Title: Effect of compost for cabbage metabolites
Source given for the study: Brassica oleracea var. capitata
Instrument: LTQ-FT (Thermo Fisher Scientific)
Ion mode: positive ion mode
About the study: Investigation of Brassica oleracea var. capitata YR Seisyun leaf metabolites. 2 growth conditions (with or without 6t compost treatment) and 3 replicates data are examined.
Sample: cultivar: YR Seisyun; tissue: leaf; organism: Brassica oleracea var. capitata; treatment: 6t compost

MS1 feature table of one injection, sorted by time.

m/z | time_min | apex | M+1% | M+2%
207.603 | 40.51 | 1.2e4 | - | -
383.367 | 40.51 | 8.2e3 | - | -
432.225 | 40.54 | 4.7e4 | 31 | -
867.372 | 40.54 | 4.4e4 | 46 | -
432.243 | 40.54 | 3.7e4 | 27 | 35
846.396 | 40.54 | 2.2e4 | 47 | -
1123.717 | 40.54 | 2.1e4 | - | -
516.295 | 40.54 | 1.9e4 | - | -
453.167 | 40.54 | 1.6e4 | - | -
188.021 | 40.54 | 1.1e4 | - | -
532.300 | 40.54 | 1.0e4 | - | -
377.046 | 40.54 | 9.4e3 | - | -
758.569 | 40.54 | 9.0e3 | - | -
532.348 | 40.56 | 1.7e4 | - | -
810.455 | 40.56 | 1.3e4 | 58 | -
540.603 | 40.59 | 1.7e4 | - | -
532.271 | 40.59 | 1.6e4 | - | -
381.035 | 40.62 | 3.9e4 | - | -
339.345 | 40.62 | 3.4e4 | - | -
224.186 | 40.62 | 1.1e4 | - | -
449.266 | 40.68 | 1.4e4 | - | -
223.518 | 40.68 | 9.7e3 | - | -
610.211 | 40.68 | 7.8e3 | - | -
266.232 | 40.71 | 3.4e4 | - | -
339.345 | 40.74 | 2.8e4 | - | -
309.997 | 40.74 | 2.4e4 | - | -
612.289 | 40.74 | 1.3e4 | - | -
603.364 | 40.74 | 1.2e4 | - | -
610.305 | 40.74 | 9.9e3 | - | -
1125.610 | 40.74 | 8.4e3 | - | -
723.459 | 40.74 | 7.6e3 | - | -
327.271 | 40.77 | 1.5e4 | - | -
117.589 | 40.77 | 1.2e4 | - | -
359.261 | 40.77 | 1.0e4 | - | -
541.281 | 40.81 | 4.1e4 | - | -
579.365 | 40.81 | 1.0e4 | - | -
380.022 | 40.84 | 2.2e4 | - | -
380.038 | 40.84 | 1.9e4 | - | -
249.206 | 40.84 | 1.7e4 | - | -
628.194 | 40.84 | 1.5e4 | - | -
